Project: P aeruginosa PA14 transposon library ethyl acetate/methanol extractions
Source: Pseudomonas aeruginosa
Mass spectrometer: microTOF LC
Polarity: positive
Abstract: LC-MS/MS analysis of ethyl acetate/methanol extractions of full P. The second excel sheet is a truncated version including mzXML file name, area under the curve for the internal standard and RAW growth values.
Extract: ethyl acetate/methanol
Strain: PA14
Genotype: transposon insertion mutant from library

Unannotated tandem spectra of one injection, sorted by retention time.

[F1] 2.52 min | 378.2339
70.070	19
86.101	46
115.057	19
157.062	57
167.084	71
175.079	30
184.111	50
195.080	16
212.106	59
229.155	100
239.143	18
267.144	15
309.150	39
316.155	14

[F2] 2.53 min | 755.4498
167.084	9
184.112	9
195.081	6
212.108	63
229.160	100
230.161	7
309.155	5
316.155	9
343.202	5
413.206	5
423.226	8
440.255	75
441.257	12
510.224	5

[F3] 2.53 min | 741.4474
155.086	28
217.141	24
230.119	100
231.121	23
240.172	14
244.127	20
245.134	23
337.227	48
365.222	50
399.203	13
440.257	18
484.297	38
512.294	61
513.299	16

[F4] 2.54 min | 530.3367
120.085	12
127.088	17
155.089	50
183.158	9
229.159	100
230.160	25
247.163	13
256.146	11
274.163	10
284.144	10
286.182	24
335.215	10
383.231	14
384.237	12

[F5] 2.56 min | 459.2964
70.071	10
98.063	17
126.062	6
166.093	5
169.138	35
195.117	9
197.133	25
229.159	6
251.142	13
263.145	100
264.143	7
360.197	79
361.196	13
364.224	5

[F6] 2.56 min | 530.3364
120.087	14
127.089	14
128.093	6
155.085	37
183.155	9
217.137	13
229.161	100
230.160	16
245.132	14
286.180	16
296.127	6
334.689	6
378.161	6
383.240	16

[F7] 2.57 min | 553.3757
115.056	6
132.093	7
155.121	9
183.155	15
200.139	17
213.094	7
229.161	76
230.155	10
324.230	7
326.212	100
327.218	29
344.187	9
439.218	7
440.250	7

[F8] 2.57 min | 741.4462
155.083	40
183.156	68
188.141	22
217.139	37
230.119	100
245.129	28
252.142	56
302.152	34
337.224	50
365.230	37
461.288	25
484.287	69
512.295	83
513.286	34

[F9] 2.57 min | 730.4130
129.107	5
130.094	4
147.116	7
217.137	19
226.159	12
244.170	100
245.165	12
312.137	4
340.137	17
391.243	7
459.208	7
487.209	4
488.288	13
489.300	4

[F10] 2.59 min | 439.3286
70.070	7
86.102	9
98.064	3
116.076	16
126.059	3
167.158	3
183.155	100
184.156	11
211.150	91
212.151	10
229.160	28
255.175	4
324.233	5
326.213	10

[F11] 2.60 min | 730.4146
70.069	4
129.105	4
147.117	7
167.085	3
217.138	20
226.160	12
244.170	100
245.171	11
340.137	16
341.142	4
391.237	4
459.207	7
487.203	3
488.292	9

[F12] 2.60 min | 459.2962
70.073	6
126.060	11
169.138	17
170.141	11
195.119	4
197.128	19
263.143	100
264.147	13
318.226	8
348.191	6
360.195	68
361.201	13
362.208	6
364.222	8

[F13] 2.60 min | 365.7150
70.073	39
84.087	12
143.060	8
147.117	13
167.085	100
168.089	18
201.088	10
209.134	10
215.090	14
217.141	21
227.155	9
244.170	43
245.140	10
350.653	10

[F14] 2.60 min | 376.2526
70.070	11
120.085	42
168.108	6
185.173	7
188.073	6
217.136	10
218.139	12
220.093	8
229.160	100
230.163	6
243.901	6
245.131	8
261.829	11
330.192	7

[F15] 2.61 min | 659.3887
141.111	10
169.103	21
199.110	15
217.139	12
227.108	43
229.125	8
245.132	12
247.134	14
298.165	7
316.162	10
344.186	100
345.186	17
439.295	6
491.244	13

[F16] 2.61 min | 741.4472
155.083	50
183.152	62
211.148	35
230.121	100
240.172	29
245.134	24
284.139	25
302.151	26
337.229	70
365.222	64
366.231	16
484.297	72
512.297	74
513.296	25

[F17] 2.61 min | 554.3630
110.075	7
166.870	8
211.148	8
229.160	100
230.167	11
244.132	12
247.114	9
289.007	7
292.139	9
326.208	82
327.216	13
342.144	11
360.192	13
552.286	25

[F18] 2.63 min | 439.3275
70.069	9
86.101	7
98.063	5
116.076	12
126.059	3
167.158	3
183.155	88
184.156	12
211.149	100
212.151	8
229.159	28
230.159	3
324.231	4
326.214	12

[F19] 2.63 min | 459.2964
70.068	8
166.093	5
169.140	26
195.122	9
197.133	23
213.130	5
217.137	5
251.143	5
263.145	100
264.147	21
265.143	7
291.125	4
360.197	86
361.198	9

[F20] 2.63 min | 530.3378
120.085	7
127.091	9
155.086	16
217.138	13
229.159	100
230.162	5
245.133	12
246.139	4
284.148	5
286.183	30
287.181	5
302.154	6
383.237	24
384.237	6

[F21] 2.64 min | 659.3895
120.085	6
141.106	12
169.103	31
199.112	15
217.138	8
227.108	33
229.124	11
245.129	11
247.134	8
298.160	7
316.172	13
344.186	100
345.191	19
491.254	9

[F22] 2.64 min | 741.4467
155.084	33
183.154	34
217.137	14
230.118	100
231.119	21
245.133	26
252.139	21
302.155	13
337.225	52
365.222	50
484.293	63
512.291	83
513.294	17
594.320	23

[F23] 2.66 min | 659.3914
120.086	7
141.108	14
169.102	22
199.113	13
217.139	7
227.108	39
229.124	9
245.129	7
247.134	7
298.156	5
316.171	8
344.188	100
345.191	11
491.256	9

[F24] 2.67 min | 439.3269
70.070	11
86.102	15
98.063	5
116.076	19
120.089	4
183.153	100
184.158	13
211.149	99
212.152	10
229.160	33
230.159	6
255.175	4
324.229	12
326.212	23

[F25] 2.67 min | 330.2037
72.083	33
84.046	22
116.077	19
120.089	42
138.102	20
141.106	47
169.102	100
170.105	22
183.118	33
199.123	27
217.140	73
245.139	25
270.169	45
298.157	55

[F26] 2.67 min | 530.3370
127.091	18
155.087	28
217.141	12
229.158	100
230.164	11
231.160	8
245.128	15
270.141	6
274.162	8
284.141	7
286.180	16
302.155	6
376.229	8
383.239	11

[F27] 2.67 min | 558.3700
70.069	6
126.059	3
166.090	4
167.122	5
171.152	12
199.148	5
263.146	94
264.150	14
265.152	5
305.179	3
327.217	3
360.195	100
361.201	24
362.204	3

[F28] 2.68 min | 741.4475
155.089	29
183.152	46
217.133	36
230.119	100
245.133	39
337.225	50
338.234	32
365.221	41
370.220	17
462.777	17
484.293	29
485.297	21
512.288	75
583.234	17

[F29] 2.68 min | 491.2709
104.059	38
120.084	22
201.111	32
202.109	13
217.136	100
218.138	18
229.110	32
231.102	12
245.133	40
263.143	48
328.169	28
360.193	21
376.174	65
378.170	17

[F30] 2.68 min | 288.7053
70.068	17
110.076	100
111.078	20
116.077	19
155.097	14
166.091	7
178.141	27
179.137	9
183.158	7
189.097	8
223.158	70
224.159	19
228.127	11
251.153	15

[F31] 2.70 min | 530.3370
70.070	9
120.084	6
127.092	24
155.086	21
217.136	8
229.160	100
230.160	9
245.134	10
274.157	3
284.146	3
286.177	16
302.155	4
383.233	8
443.229	4

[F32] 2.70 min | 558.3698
70.070	3
171.154	11
195.113	10
199.145	4
213.132	3
215.147	4
250.102	3
263.143	82
264.146	22
265.145	3
326.206	6
360.196	100
361.205	17
362.216	3

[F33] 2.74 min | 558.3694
120.080	4
126.060	3
166.094	4
199.147	10
217.143	4
229.155	5
263.144	100
264.147	7
344.155	4
360.194	97
361.198	34
362.208	7
460.217	4
480.552	4

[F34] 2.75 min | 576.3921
110.075	17
178.132	10
183.156	53
184.150	16
211.150	48
223.160	100
229.158	17
251.157	61
252.156	17
326.209	55
357.370	11
439.292	9
461.281	12
483.561	9

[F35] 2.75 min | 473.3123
70.068	14
120.089	17
166.106	8
172.082	8
206.146	8
215.154	8
217.138	50
218.144	10
229.160	100
230.164	24
245.133	20
247.047	10
376.217	8
447.682	11

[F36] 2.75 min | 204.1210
104.045	9
118.070	8
120.052	11
130.069	13
131.085	7
145.049	7
158.064	11
159.070	100
160.079	37
161.092	7
172.094	9
174.052	6
175.063	12
202.125	28

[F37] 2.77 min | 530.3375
70.071	4
120.086	8
127.091	13
155.086	27
183.154	4
217.139	5
229.160	100
230.163	10
245.133	5
274.160	5
284.144	6
286.179	8
302.156	9
383.232	13

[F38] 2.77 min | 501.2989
136.081	24
155.084	33
183.152	21
213.092	24
217.135	19
229.101	23
230.118	100
233.131	24
245.130	16
252.140	12
261.128	27
301.193	11
302.160	11
337.229	39

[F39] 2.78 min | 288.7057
70.069	14
93.052	14
110.077	97
111.078	9
116.076	23
161.116	10
178.137	100
179.140	25
206.129	12
221.018	7
223.163	48
224.161	15
233.141	11
251.157	34

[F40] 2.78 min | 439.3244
70.069	9
98.065	5
114.060	8
183.153	21
184.156	6
198.099	6
211.148	20
229.160	100
230.163	19
233.139	5
247.157	7
305.172	5
326.214	50
327.213	15

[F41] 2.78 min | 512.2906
116.077	16
120.087	19
136.080	100
155.081	27
213.098	29
217.138	68
218.143	27
230.120	28
245.129	21
261.130	28
262.130	29
337.225	16
359.207	24
502.273	24

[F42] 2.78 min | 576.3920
110.076	40
116.075	21
178.144	15
183.154	40
184.151	11
206.130	15
211.149	83
212.143	13
223.162	100
224.159	13
229.163	32
251.157	87
324.238	11
326.213	44

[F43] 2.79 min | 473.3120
195.113	10
205.104	16
217.138	38
218.139	32
224.168	11
229.160	100
230.166	10
235.121	12
245.129	22
246.076	14
257.126	11
263.155	13
376.222	12
383.210	10

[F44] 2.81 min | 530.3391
70.070	3
120.086	4
127.092	15
155.086	23
156.089	2
183.154	3
217.138	3
229.160	100
230.163	8
245.131	3
274.160	4
284.144	6
302.154	5

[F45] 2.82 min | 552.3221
183.158	10
211.151	24
227.175	9
229.158	51
233.141	12
296.147	18
306.144	11
324.137	17
342.146	27
439.197	100
440.199	16
441.204	10
454.246	12
473.187	12

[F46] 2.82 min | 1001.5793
155.086	36
183.151	29
217.140	34
229.157	29
230.116	100
233.139	32
252.141	47
261.131	44
337.231	80
338.227	59
365.226	61
594.325	75
595.330	27
772.408	25

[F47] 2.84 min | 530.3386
70.071	3
120.086	3
127.091	18
155.087	31
156.087	2
183.155	3
217.138	4
229.161	100
230.162	8
274.160	2
284.146	5
302.153	4
399.202	2

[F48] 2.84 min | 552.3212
183.155	52
211.151	50
217.140	27
229.159	86
242.162	22
252.132	23
324.231	32
337.225	60
342.140	49
387.201	24
394.687	24
438.207	19
439.197	100
440.198	32

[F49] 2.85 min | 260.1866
107.064	22
117.061	18
130.066	22
146.064	45
147.072	17
159.070	99
162.056	20
175.069	100
176.068	20
186.051	20
188.073	36
215.044	28
218.130	26
258.157	15

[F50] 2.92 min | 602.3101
217.138	100
218.136	12
229.158	13
245.135	32
246.146	21
263.145	11
312.143	13
334.153	8
340.136	17
341.145	11
342.124	8
360.190	25
376.353	10
525.240	8

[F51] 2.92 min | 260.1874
146.064	23
147.073	41
148.076	14
154.067	14
158.080	14
159.073	27
160.082	15
172.090	17
173.078	11
175.067	100
176.070	29
186.088	26
188.077	27
200.075	15

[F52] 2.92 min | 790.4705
136.080	19
155.086	7
229.160	79
230.163	13
245.134	13
261.129	21
262.136	8
286.182	25
287.184	15
337.236	8
383.233	100
384.234	19
408.196	10
530.309	14

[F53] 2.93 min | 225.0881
83.062	6
152.051	8
153.067	5
171.063	4
179.065	100
180.068	8
181.074	7
182.090	4
196.097	5
197.077	3
207.060	26
208.059	6

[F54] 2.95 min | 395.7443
70.071	24
120.088	31
136.081	100
146.072	18
155.087	19
217.138	63
218.137	26
229.165	34
233.134	48
245.132	61
261.128	34
286.173	20
318.151	28
391.197	17

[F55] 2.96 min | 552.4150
70.071	5
86.100	9
183.152	35
211.148	55
212.151	6
229.159	100
230.164	27
250.152	5
306.205	5
324.233	14
342.244	10
352.841	6
393.700	5
416.796	7

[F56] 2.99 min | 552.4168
70.069	7
86.099	3
183.153	25
184.154	3
211.148	41
212.153	13
229.159	100
230.162	18
296.243	3
306.220	4
324.231	6
342.241	5
421.281	3
439.298	4

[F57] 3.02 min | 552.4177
70.071	3
86.101	2
183.153	21
184.148	2
211.151	37
212.147	3
229.158	100
230.163	9
244.132	3
296.224	3
306.227	3
324.233	5
342.246	5
543.495	2

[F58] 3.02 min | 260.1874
116.056	8
133.055	13
138.027	8
146.064	26
147.065	10
159.072	39
162.063	18
163.055	8
172.081	18
175.068	100
176.076	13
186.076	10
188.075	35
189.078	19

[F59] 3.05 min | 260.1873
117.068	13
118.070	25
146.068	31
147.070	21
158.066	17
159.072	83
162.056	63
172.079	39
175.067	100
176.069	18
177.067	21
186.096	27
188.082	19
193.027	13

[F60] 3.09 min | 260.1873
119.076	10
146.066	21
147.074	21
158.072	11
159.072	59
162.056	18
168.091	12
172.079	12
175.066	100
186.092	23
188.076	15
189.088	14
233.940	10
242.166	10

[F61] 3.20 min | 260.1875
144.049	5
146.063	12
147.072	8
159.073	40
160.071	6
162.057	16
172.083	16
173.085	10
175.064	100
176.074	22
186.093	18
188.074	42
189.082	9
202.087	5

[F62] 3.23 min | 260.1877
130.065	9
146.062	24
147.068	43
158.062	11
159.071	59
160.074	6
162.060	12
172.080	29
175.066	100
176.070	24
186.092	39
188.074	43
200.112	7
258.206	10

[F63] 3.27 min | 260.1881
146.064	30
147.068	31
148.073	14
159.072	66
162.067	28
172.080	34
175.066	100
176.071	30
186.089	16
188.074	17
189.079	10
200.115	12
202.092	13
214.127	21

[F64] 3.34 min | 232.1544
122.036	5
130.072	5
144.052	12
146.067	6
158.063	14
159.071	100
160.072	30
162.056	23
172.079	41
173.092	6
176.072	11
186.090	27
188.090	6
230.162	8

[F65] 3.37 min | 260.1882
146.062	24
147.068	22
158.063	29
159.073	46
160.077	8
162.056	15
163.063	7
172.081	25
175.067	100
176.074	14
184.080	10
186.093	40
188.074	41
258.153	16

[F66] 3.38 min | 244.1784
158.064	23
159.071	100
160.073	22
172.079	21
173.086	13
175.071	21
176.067	17
184.079	21
186.085	26
196.085	24
198.098	19
217.123	14
222.957	17
242.163	23

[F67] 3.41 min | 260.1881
130.068	13
146.059	15
147.073	20
158.062	18
159.073	58
160.073	12
162.058	23
172.079	18
174.058	6
175.067	100
176.071	12
186.093	13
188.074	13
200.110	13

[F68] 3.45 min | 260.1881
146.065	12
147.072	23
158.064	17
159.072	55
160.073	5
162.058	14
172.081	20
175.067	100
176.071	12
186.094	20
188.076	26
198.095	5
200.108	5
214.126	5

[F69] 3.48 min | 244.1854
130.072	8
146.058	8
158.064	10
159.071	100
160.090	14
172.083	44
173.079	8
184.079	28
185.089	18
186.050	10
188.064	10
189.079	9
199.086	7
242.156	22

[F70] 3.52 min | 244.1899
120.045	11
130.067	14
145.082	11
146.061	13
147.075	14
159.072	100
160.073	24
172.080	63
173.082	13
175.068	13
177.050	10
184.079	28
185.090	12
242.156	17

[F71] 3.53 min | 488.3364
199.158	76
211.089	100
217.151	68
218.902	82
229.167	71
232.130	89
238.072	71
241.031	89
260.175	71
350.879	55
374.968	63
471.303	74
486.127	71
486.235	84

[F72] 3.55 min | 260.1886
144.046	7
146.064	12
147.072	21
158.064	17
159.071	51
160.074	11
162.057	16
172.078	13
175.066	100
176.070	27
185.084	5
186.094	26
188.074	38
258.159	8

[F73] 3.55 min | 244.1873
130.072	10
145.048	10
146.065	39
147.069	17
159.070	100
160.075	23
161.078	11
172.081	54
173.081	10
174.058	22
175.065	38
176.074	14
186.079	23
242.164	24

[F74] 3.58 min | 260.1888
146.065	8
147.071	35
159.073	81
160.077	12
162.058	30
172.082	26
175.068	100
176.073	31
186.094	40
188.076	23
189.081	20
198.096	11
200.109	11
258.159	9

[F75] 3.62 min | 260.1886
146.065	23
147.069	27
158.069	8
159.072	55
160.075	9
162.058	13
172.078	16
173.086	8
175.067	100
176.071	14
186.094	18
188.075	26
189.081	8
258.156	8

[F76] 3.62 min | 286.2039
146.064	21
158.062	20
159.070	91
162.059	19
172.076	34
175.064	29
183.068	34
184.081	74
185.079	37
186.075	18
198.093	37
201.079	16
268.179	20
270.190	100

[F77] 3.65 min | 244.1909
133.055	5
146.063	7
158.064	12
159.071	100
160.083	20
168.083	15
172.077	62
173.083	9
175.088	6
184.077	21
185.086	9
186.094	15
198.098	9
242.158	31

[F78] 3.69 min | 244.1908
144.083	7
145.056	10
157.080	7
158.064	9
159.072	100
160.075	17
172.080	40
173.087	20
175.069	11
184.081	31
185.089	11
186.094	21
198.107	9
242.158	35

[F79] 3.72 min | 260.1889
146.065	16
147.072	18
158.065	21
159.072	100
160.078	13
162.058	23
172.079	33
175.067	86
176.071	14
186.092	42
187.100	10
188.076	23
198.093	10
258.155	9

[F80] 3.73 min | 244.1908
130.072	17
133.055	8
158.058	9
159.070	100
160.072	21
172.077	74
173.083	21
175.065	23
184.082	25
185.080	13
186.084	13
198.093	9
199.088	12
242.171	14

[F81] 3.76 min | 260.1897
146.064	12
147.072	24
158.066	16
159.072	100
160.075	13
162.059	27
172.078	30
173.086	9
175.067	87
176.071	18
186.095	49
188.073	15
198.093	8
258.155	8

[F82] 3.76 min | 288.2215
158.062	9
159.071	52
160.077	14
162.057	15
172.080	10
175.066	19
183.069	10
184.079	14
185.086	8
188.078	8
198.094	20
270.187	100
271.195	19
286.187	38

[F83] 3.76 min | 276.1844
146.079	6
147.073	9
148.069	7
174.064	11
175.067	59
176.071	11
186.093	13
188.077	10
189.084	6
191.056	6
228.097	7
230.123	8
273.202	12
274.186	100

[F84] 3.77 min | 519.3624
160.073	6
162.055	8
166.812	7
172.072	8
250.161	3
258.155	18
259.159	7
260.167	100
261.172	27
274.182	4
276.138	4
315.112	4
345.124	4
495.376	5

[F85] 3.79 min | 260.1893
146.064	11
147.070	14
158.065	18
159.071	100
160.077	14
162.059	22
172.080	24
175.067	81
176.072	13
184.079	14
186.093	41
188.075	17
198.094	12
258.153	17

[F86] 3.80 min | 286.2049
158.061	28
159.072	57
160.076	36
172.081	67
173.086	22
175.068	67
176.073	22
184.080	100
186.087	33
188.078	22
198.098	91
199.102	22
240.137	23
270.189	31

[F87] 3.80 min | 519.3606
158.071	3
162.063	3
186.067	3
206.062	2
227.136	3
258.157	30
259.142	5
260.169	100
261.174	20
262.184	3
271.140	2
296.949	5
306.214	3

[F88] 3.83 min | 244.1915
130.072	5
146.062	7
159.072	100
160.079	9
168.081	14
172.077	29
173.086	6
177.041	4
183.066	3
184.080	81
185.086	37
186.087	10
199.099	4
242.158	54

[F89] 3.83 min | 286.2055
146.063	45
159.072	100
160.077	38
162.058	32
172.079	74
174.060	37
175.064	47
176.076	35
184.079	33
197.086	32
198.095	97
200.086	26
202.093	25
212.107	29

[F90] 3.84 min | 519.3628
144.044	5
159.076	24
162.055	5
186.059	4
258.155	18
260.168	100
261.180	14
262.179	8
275.176	5
284.172	5
290.070	4
357.128	5
409.177	5
479.126	5

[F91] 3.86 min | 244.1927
130.070	4
158.065	4
159.073	100
160.077	14
172.079	37
173.086	7
184.081	4
242.157	2
